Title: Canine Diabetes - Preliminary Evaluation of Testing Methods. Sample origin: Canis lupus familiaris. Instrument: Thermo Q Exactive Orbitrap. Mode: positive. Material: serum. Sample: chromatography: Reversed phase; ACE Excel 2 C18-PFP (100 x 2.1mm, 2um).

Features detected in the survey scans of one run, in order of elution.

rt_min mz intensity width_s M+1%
12.03 94.065 1.0e5 138 -
12.05 485.355 5.8e5 11 55
12.05 476.842 2.0e5 11 53
12.05 593.915 9.3e4 12 68
12.05 604.906 9.1e4 8 73
12.06 718.530 2.8e5 10 26
12.06 528.410 2.7e5 8 22
12.06 296.255 2.2e5 3 -
12.07 185.153 2.5e5 6 16
12.09 209.189 1.1e5 6 -
12.09 92.503 9.6e4 18 -
12.09 582.893 8.7e4 13 55
12.09 197.190 8.7e4 4 -
12.10 580.416 3.2e5 12 67
12.10 465.820 1.6e5 12 55
12.10 181.086 1.1e5 4 -
12.10 549.386 7.5e4 11 -
12.11 277.179 8.8e5 3 19
12.11 89.507 8.7e5 5 -
12.11 230.247 6.1e5 3 -
12.11 262.143 3.5e5 3 -
12.11 89.008 2.7e5 3 -
12.11 454.829 2.0e5 12 56
12.11 446.315 9.7e4 11 57
12.11 908.652 7.6e4 11 57
12.13 463.342 5.8e5 11 46
12.13 276.193 1.3e5 3 -
12.13 571.903 1.3e5 10 58
12.13 697.488 1.2e5 12 71
12.13 560.880 9.6e4 11 69
12.13 328.211 8.7e4 3 -
12.14 549.889 1.5e5 11 95
12.14 541.377 7.5e4 10 69
12.14 549.052 7.4e4 14 -
12.15 558.402 4.4e5 11 56
12.15 432.816 1.8e5 11 58
12.15 443.807 1.5e5 11 44
12.15 534.376 8.9e4 9 96
12.17 441.329 5.3e5 10 48
12.17 216.096 2.1e5 3 -
12.17 333.166 1.7e5 3 -
12.17 675.470 1.4e5 9 88
12.17 654.465 8.3e4 8 -
12.18 171.138 5.1e5 5 15
12.18 89.008 2.8e5 4 -
12.18 536.891 2.7e5 12 37
12.18 674.504 2.5e5 10 -
12.18 209.153 2.3e5 5 14
12.18 653.463 1.9e5 12 81
12.18 153.127 1.8e5 4 -
12.18 519.702 9.2e4 9 62
12.20 186.221 2.5e5 3 -
12.20 527.876 1.8e5 11 -
12.20 227.200 1.5e5 3 -
12.20 290.268 1.4e5 3 -
12.20 538.867 1.1e5 13 -
12.20 424.302 8.0e4 10 -
12.21 309.169 8.2e4 3 -
12.22 536.390 4.7e5 12 21
12.22 864.625 1.1e5 11 50
12.24 631.445 2.1e5 13 86
12.24 484.384 1.7e5 8 35
12.24 528.377 1.1e5 8 34
12.24 519.363 9.5e4 10 50
12.24 505.026 8.8e4 9 95
12.24 402.289 8.6e4 10 42
12.24 622.936 8.4e4 13 71
12.24 539.370 8.2e4 10 34
12.24 490.350 7.6e4 11 71
12.24 135.080 7.4e4 11 -
12.25 419.316 3.3e5 12 45
12.25 410.802 1.7e5 10 43
12.25 820.598 1.5e5 11 50
12.25 421.793 1.2e5 11 43
12.25 633.927 8.5e4 8 47
12.27 376.201 1.7e5 5 -
12.28 110.988 1.1e5 21 -
12.29 540.410 2.8e5 5 29
12.29 630.478 2.4e5 10 -
12.29 505.863 1.9e5 12 65
12.31 514.376 5.7e5 11 54
12.31 609.436 3.6e5 11 60
12.31 516.854 1.1e5 12 72
12.31 497.350 7.8e4 12 -
12.31 726.510 7.3e4 12 102
12.32 704.496 1.3e5 9 71
12.32 111.051 1.2e5 31 -
12.32 92.503 1.1e5 18 -
12.32 611.913 7.6e4 11 91
12.34 413.286 1.9e5 3 -
12.34 183.174 1.8e5 10 -
12.34 373.294 1.2e5 5 -
12.34 600.923 1.0e5 11 81
12.34 255.195 1.0e5 6 -
12.34 277.177 9.4e4 6 -
12.35 129.127 7.2e5 3 -
12.35 492.363 5.3e5 11 57
12.35 483.850 2.1e5 10 54
12.35 111.116 1.9e5 3 -
12.35 610.440 9.5e4 10 -
12.35 475.336 9.0e4 10 66
12.35 502.292 8.9e4 4 -
12.35 570.394 7.4e4 9 -
12.36 587.422 3.2e5 11 70
12.36 327.007 2.4e5 3 -
12.36 329.004 2.0e5 3 -
12.36 776.572 1.9e5 11 44
12.36 578.910 1.3e5 11 64
12.36 589.901 9.5e4 11 73
12.36 388.789 7.3e4 10 54
12.38 494.841 1.5e5 11 54
12.38 718.450 1.1e5 3 -
12.40 354.284 8.2e5 4 17
12.40 177.054 6.6e5 3 -
12.40 223.096 6.1e5 3 -
12.40 682.484 1.7e5 11 78
12.40 149.023 1.6e5 4 -
12.40 163.133 1.1e5 6 -
12.40 539.049 1.0e5 12 -
12.40 588.424 9.9e4 11 -
12.42 380.255 2.9e5 3 -
12.42 556.897 1.5e5 11 69
12.43 89.008 3.6e5 17 -
12.43 660.470 1.9e5 11 81
12.43 272.258 1.8e5 3 -
12.43 461.836 1.7e5 12 -
12.43 567.888 1.1e5 10 81
12.43 90.009 9.1e4 16 -
12.43 524.369 9.0e4 19 -
12.44 191.143 7.5e5 3 16
12.44 470.350 4.8e5 12 53
12.44 565.410 3.8e5 11 65
12.44 586.452 1.7e5 10 -
12.44 472.828 1.5e5 11 68
12.44 453.323 9.5e4 10 55
12.44 548.384 8.9e4 11 45
12.46 213.148 1.3e5 4 -
12.46 122.071 1.0e5 87 -
12.46 629.944 7.9e4 9 89
12.47 278.208 3.3e5 14 17
12.47 732.546 2.0e5 10 28
12.47 288.289 1.4e5 3 -
12.47 462.338 1.0e5 14 -
12.49 543.397 4.2e5 11 58
12.50 638.458 2.6e5 10 90
12.50 534.884 1.7e5 12 63
12.50 545.875 1.2e5 10 57
12.50 509.698 7.7e4 9 89
12.50 526.369 7.3e4 9 60
12.51 448.337 4.3e5 11 46
12.51 256.226 3.8e5 14 -
12.51 439.823 1.6e5 11 52
12.51 311.185 1.3e5 4 24
12.51 200.201 9.6e4 6 -
12.51 495.023 7.4e4 11 -
12.53 228.120 6.7e5 3 25
12.53 257.619 2.7e5 3 -
12.53 423.295 2.2e5 4 -
12.53 405.285 1.4e5 3 -
12.53 450.814 1.2e5 11 50
12.54 431.310 8.8e4 9 60
12.55 711.504 1.1e5 12 68
12.55 607.931 8.9e4 10 78
12.55 878.640 7.7e4 11 -
12.57 209.153 7.5e5 3 12
12.57 199.169 7.2e5 3 12
12.57 111.117 4.2e5 3 -
12.57 468.307 3.2e5 4 32
12.57 616.444 2.1e5 13 81
12.57 217.179 2.0e5 3 -
12.57 193.122 1.4e5 4 -
12.57 522.387 8.3e4 11 -
12.58 732.467 8.0e5 4 45
12.58 502.292 7.7e4 6 -
12.59 521.384 3.7e5 12 63
12.61 688.519 1.5e5 11 -
12.61 617.448 8.1e4 7 -
12.62 594.431 2.5e5 11 80
12.62 426.323 2.2e5 11 55
12.62 512.871 1.8e5 11 45
12.62 834.614 1.1e5 11 49
12.62 585.917 1.1e5 9 -
12.62 542.426 1.1e5 9 -
12.62 428.801 9.7e4 8 -
12.62 504.357 7.8e4 14 -
12.63 219.112 1.8e5 3 -
12.63 689.993 1.0e5 11 -
12.65 523.862 1.0e5 11 -
12.65 598.452 1.0e5 6 -
12.65 311.126 9.3e4 3 -
12.66 518.323 2.6e5 4 30
12.66 499.873 2.1e5 12 -
12.66 490.857 1.7e5 10 50
12.66 586.419 7.4e4 10 -
12.67 290.208 3.0e5 3 -
12.67 268.226 2.5e5 3 -
12.67 667.479 1.5e5 11 68
12.67 542.323 1.3e5 3 -
12.67 288.289 8.6e4 3 -
12.67 689.488 8.5e4 13 -
12.69 180.102 2.2e5 3 -
12.69 110.990 1.7e5 42 -
12.69 417.810 9.8e4 11 -
12.69 111.054 8.6e4 20 -
12.69 215.983 8.3e4 68 -
12.70 499.371 3.6e5 12 25
12.70 219.195 1.8e5 3 -
12.70 99.014 1.7e5 70 -
12.70 92.503 1.4e5 6 -
12.70 299.257 1.3e5 3 -
12.70 236.221 1.2e5 3 -
12.70 501.848 1.1e5 10 61
12.70 317.268 8.0e4 3 -
12.72 512.333 1.3e5 3 -
12.72 564.406 7.5e4 11 -
12.73 89.008 4.5e5 16 -
12.73 572.417 2.4e5 11 81
12.73 790.586 1.2e5 9 43
12.73 644.493 1.2e5 8 -
12.74 477.357 3.2e5 9 23
12.74 468.845 1.4e5 9 -
12.74 645.967 1.2e5 10 -
12.74 502.292 9.0e4 4 -
12.76 208.098 7.9e5 4 18
12.76 544.338 2.1e5 6 32
12.76 563.904 1.0e5 11 -
12.76 479.835 9.4e4 11 55
12.77 437.192 3.5e5 3 23
12.77 281.247 2.1e5 6 -
12.77 197.153 1.9e5 6 -
12.77 415.211 1.4e5 3 -
12.77 219.138 1.3e5 5 -
12.77 432.237 1.2e5 3 -
12.77 228.124 9.8e4 3 -
12.78 299.257 2.5e5 4 -
12.78 477.860 1.6e5 8 -
12.78 197.536 1.5e5 5 -
12.78 645.461 1.4e5 11 27
12.80 495.327 2.9e5 7 -
12.80 266.638 1.5e5 7 -
12.80 541.892 1.2e5 9 -
12.80 718.512 7.7e4 11 -
12.81 550.405 2.4e5 11 62
12.81 92.503 1.4e5 6 -
12.81 183.174 1.2e5 7 -
12.82 192.103 4.5e5 3 -
12.82 143.106 9.2e4 11 -
12.85 227.200 2.1e5 3 -
12.85 249.182 1.7e5 3 -
12.85 623.452 1.5e5 11 63
12.85 214.252 1.2e5 4 -
12.85 275.625 9.7e4 6 -
12.87 92.503 1.5e5 3 -
12.87 102.061 1.1e5 22 -
12.87 227.163 8.2e4 5 -
12.88 478.292 4.3e5 3 26
12.88 446.831 8.5e4 11 49
12.88 746.558 7.7e4 11 46
12.89 294.263 2.0e5 3 -
12.89 299.219 2.0e5 3 -
12.89 251.163 1.9e5 3 -
12.89 277.237 1.9e5 3 -
12.89 455.344 1.5e5 10 56
12.89 530.870 7.7e4 8 52
12.89 115.964 7.6e4 130 -
12.91 502.292 6.6e5 3 31
12.91 528.391 1.7e5 12 73
12.91 193.504 1.5e5 33 -
12.91 92.006 8.4e4 16 -
12.91 185.626 8.0e4 110 -
12.92 526.292 1.8e5 3 -
12.92 601.437 1.3e5 11 57
12.92 153.993 8.8e4 145 -
12.92 519.878 7.8e4 13 65
12.93 546.282 2.9e5 5 34
12.93 265.179 1.1e5 4 -
12.93 167.143 7.8e4 10 -
12.95 281.247 6.4e5 3 -
12.95 219.138 5.7e5 3 -
12.95 228.124 5.1e5 3 -
12.95 317.268 4.7e5 3 -
12.95 255.192 2.9e5 4 -
12.95 185.153 2.4e5 8 14
12.95 339.250 2.1e5 3 -
12.95 91.008 2.0e5 68 -
12.96 233.210 2.2e5 4 -
12.96 484.384 1.7e5 9 28
12.97 279.646 6.8e5 3 34
12.97 288.633 5.4e5 3 30
12.97 542.321 4.7e5 3 27
12.97 287.633 1.9e5 4 33
12.97 289.630 1.8e5 5 47
12.97 287.134 8.8e4 3 -
12.99 291.646 7.0e5 3 32
12.99 300.633 6.1e5 4 32
12.99 566.321 4.3e5 3 31
12.99 233.189 3.3e5 4 -
12.99 301.630 2.3e5 3 -
12.99 299.633 2.3e5 3 42
13.00 568.339 3.5e5 3 -
13.00 440.357 3.1e5 10 26
13.00 746.483 1.0e5 3 -
13.01 250.118 5.5e5 3 -
13.01 506.380 1.2e5 12 87
13.01 141.071 7.3e4 15 -
13.03 99.014 1.7e5 15 -
13.04 526.292 3.9e5 3 34
13.04 258.623 2.6e5 4 -
13.04 267.609 2.6e5 4 -
13.04 270.623 2.3e5 3 -
13.04 259.190 2.2e5 3 -
13.04 279.609 2.1e5 3 -
13.05 111.519 4.9e5 87 -
13.05 396.331 3.8e5 10 26
13.05 482.323 3.2e5 4 31
13.05 197.190 2.2e5 10 -
13.05 401.286 1.3e5 11 25
13.05 379.305 8.9e4 9 -
13.05 412.777 8.8e4 18 -
13.07 579.426 1.2e5 10 56
13.07 174.957 8.3e4 71 -
13.08 209.153 8.2e5 3 -
13.08 92.006 7.3e4 11 -
13.09 357.260 1.8e5 11 25
13.11 352.305 4.6e5 11 17
13.11 335.278 1.8e5 11 21
13.11 121.023 1.2e5 5 -
13.11 303.646 1.0e5 3 -
13.11 557.412 9.5e4 12 61
13.11 102.066 7.6e4 23 -
13.12 289.630 9.5e5 4 35
13.12 287.632 9.4e5 4 29
13.12 84.064 7.3e5 17 -
13.12 104.107 7.1e5 7 5
13.12 299.633 6.6e5 4 32
13.12 301.630 6.3e5 4 36
13.12 287.134 4.0e5 4 -
13.12 120.025 3.6e5 4 -
13.12 299.134 2.8e5 4 -
13.12 560.298 1.5e5 3 -
13.12 84.058 1.3e5 8 -
13.12 548.299 1.3e5 3 -
13.12 302.630 1.2e5 3 -
13.12 551.313 1.1e5 3 -
13.12 484.363 8.6e4 13 83
13.12 83.080 8.5e4 4 -
13.12 286.635 7.6e4 2 -
13.14 239.127 8.2e5 3 17
13.14 308.279 4.2e5 10 18
13.14 295.190 3.1e5 6 21
13.14 197.153 1.8e5 8 -
13.14 290.630 1.6e5 4 -
13.14 125.529 1.6e5 98 -
13.14 528.307 9.8e4 3 -
13.14 217.122 9.1e4 6 -
13.15 263.200 7.5e5 3 -
13.15 291.252 2.7e5 10 20
13.15 313.234 2.7e5 11 -
13.15 202.509 1.1e5 74 -
13.16 92.503 2.0e5 29 -
13.18 228.268 5.8e5 7 16
13.19 89.008 5.1e5 28 -
13.19 440.357 1.6e5 4 -
13.19 90.008 8.9e4 29 -
13.19 88.509 8.5e4 23 -
13.21 116.524 2.8e5 56 -
13.21 91.008 2.2e5 6 -
13.21 269.208 1.6e5 6 18
13.22 199.169 3.3e5 4 -
13.22 570.354 2.4e5 4 33
13.22 247.226 1.1e5 7 -
13.23 396.331 2.2e5 4 25
13.25 85.076 2.5e5 6 -
13.25 454.292 2.0e5 3 -
13.25 115.075 1.1e5 4 -
13.25 114.516 1.0e5 120 -
13.25 401.287 9.8e4 4 -
13.25 196.493 8.9e4 115 -
13.25 430.377 8.0e4 22 -
13.25 137.037 7.4e4 24 -
13.26 99.014 1.4e5 78 -
13.26 528.308 1.3e5 3 -
13.26 508.339 8.4e4 5 -
13.27 255.231 2.1e5 3 -
13.27 250.177 1.1e5 22 -
13.29 429.372 1.3e5 11 -
13.29 259.190 8.8e4 3 -
13.30 89.008 5.4e5 13 -
13.30 352.305 2.5e5 5 25
13.30 119.013 1.5e5 120 -
13.30 335.278 1.3e5 5 -
13.30 357.260 1.3e5 5 -
13.30 215.983 8.9e4 23 -
13.31 184.485 1.1e5 51 -
13.32 302.304 7.3e5 4 21
13.32 546.354 3.5e5 4 32
13.34 570.354 7.4e5 4 34
13.34 110.989 2.3e5 30 -
13.34 313.234 2.0e5 5 23
13.34 70.991 1.4e5 62 -
